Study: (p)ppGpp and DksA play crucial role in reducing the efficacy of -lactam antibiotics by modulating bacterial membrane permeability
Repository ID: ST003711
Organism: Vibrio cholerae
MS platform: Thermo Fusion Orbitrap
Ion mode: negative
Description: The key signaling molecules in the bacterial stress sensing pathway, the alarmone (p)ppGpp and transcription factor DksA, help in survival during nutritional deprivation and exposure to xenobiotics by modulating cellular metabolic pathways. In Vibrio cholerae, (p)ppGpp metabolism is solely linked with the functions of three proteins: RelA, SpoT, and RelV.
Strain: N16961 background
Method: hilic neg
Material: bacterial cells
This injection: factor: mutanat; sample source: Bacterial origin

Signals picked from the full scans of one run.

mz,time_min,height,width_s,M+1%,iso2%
139.0229,4.37,3.2e4,231,-,-
336.6916,4.37,2.2e4,126,-,-
556.4921,4.37,2.0e4,41,-,-
484.5568,4.37,2.0e4,64,-,-
229.1194,4.37,1.6e4,9,-,-
704.3575,4.37,1.5e4,62,-,-
130.9573,4.37,1.2e4,126,-,-
486.5541,4.37,1.1e4,48,-,-
616.4480,4.37,1.0e4,67,-,-
478.5651,4.37,9.9e3,50,-,-
708.3520,4.37,9.3e3,67,-,-
628.4277,4.37,8.0e3,48,-,-
674.4072,4.37,7.9e3,60,-,-
507.5813,4.37,7.5e3,35,-,-
672.4106,4.37,7.5e3,78,-,-
544.5129,4.37,7.3e3,41,-,-
361.7134,4.37,7.1e3,103,-,-
166.0144,4.37,6.5e3,12,-,-
778.2904,4.37,6.2e3,35,-,-
240.7983,4.37,6.1e3,44,-,-
166.8365,4.37,5.0e3,9,-,-
135.0311,4.37,4.7e3,11,-,-
406.6296,4.39,2.8e4,96,-,-
242.7903,4.39,2.0e4,117,-,-
466.5850,4.39,1.5e4,48,-,-
690.3807,4.39,1.4e4,44,-,-
702.3603,4.39,7.5e3,67,-,-
343.7421,4.39,6.8e3,64,-,-
298.7520,4.39,6.2e3,41,-,-
300.0857,4.39,5.6e3,19,-,-
676.4048,4.39,4.8e3,32,-,-
112.9855,4.42,2.9e4,156,-,-
151.0611,4.42,2.0e4,32,-,-
390.6552,4.42,1.3e4,67,-,-
132.0301,4.42,1.1e4,9,-,-
187.0379,4.42,9.6e3,30,-,-
243.1351,4.42,9.4e3,7,-,-
115.9205,4.42,8.1e3,92,-,-
108.0215,4.42,7.4e3,41,-,-
95.0249,4.42,6.9e3,208,-,-
302.8668,4.42,6.4e3,115,-,-
710.3496,4.42,6.3e3,39,-,-
185.0819,4.42,5.6e3,62,-,-
165.0224,4.42,5.5e3,71,-,-
600.4747,4.42,5.5e3,16,-,-
209.8535,4.42,5.1e3,28,-,-
178.0370,4.42,5.1e3,16,-,-
296.7598,4.42,4.9e3,14,-,-
230.0671,4.42,4.5e3,11,-,-
201.9679,4.45,3.4e4,11,-,-
318.7202,4.45,2.7e4,133,-,-
185.9939,4.45,2.5e4,7,-,-
147.0298,4.45,1.9e4,19,-,-
173.0818,4.45,1.9e4,14,-,-
137.9178,4.45,1.6e4,96,-,-
203.9649,4.45,1.5e4,7,-,-
213.0129,4.45,9.4e3,9,-,-
187.9910,4.45,7.6e3,7,-,-
211.9967,4.45,7.0e3,7,-,-
388.6582,4.45,7.0e3,62,-,-
226.0125,4.45,6.7e3,7,-,-
970.1379,4.45,6.7e3,43,-,-
255.8222,4.48,4.2e4,90,-,-
258.1348,4.48,2.2e4,18,-,-
290.8406,4.48,1.1e4,89,-,-
300.7491,4.48,7.9e3,119,-,-
178.9518,4.48,6.7e3,41,-,-
338.6891,4.48,6.5e3,71,-,-
780.2873,4.48,5.3e3,51,-,-
244.0828,4.51,4.9e4,19,10,-
147.0450,4.51,1.8e4,32,-,-
706.3547,4.51,1.4e4,67,-,-
248.0332,4.51,1.2e4,37,-,-
125.0355,4.51,9.6e3,48,-,-
169.8771,4.51,6.3e3,69,-,-
72.0089,4.51,5.0e3,14,-,-
259.0597,4.54,1.1e4,43,-,-
217.1194,4.54,6.9e3,14,-,-
157.0617,4.54,5.9e3,27,-,-
181.0602,4.54,4.9e3,11,-,-
135.0298,4.57,4.2e4,34,-,-
238.0044,4.57,1.7e4,35,-,-
329.1528,4.57,1.0e4,57,-,-
262.0489,4.57,1.0e4,39,-,-
431.9471,4.57,8.2e3,28,-,-
261.8926,4.57,6.2e3,62,-,-
984.1147,4.57,5.3e3,9,-,-
408.9465,4.57,5.3e3,18,-,-
719.4875,4.60,4.9e4,62,47,11
745.5029,4.60,2.0e4,27,57,-
717.4717,4.60,1.6e4,18,-,-
371.2189,4.60,1.5e4,16,-,-
467.9235,4.60,1.3e4,30,-,-
345.0802,4.60,1.1e4,30,-,-
693.4717,4.60,1.1e4,21,-,-
468.5825,4.60,1.0e4,69,-,-
483.3190,4.60,9.1e3,16,-,-
579.8123,4.60,5.6e3,9,-,-
240.0016,4.60,4.6e3,12,-,-
223.0015,4.63,3.1e4,19,-,-
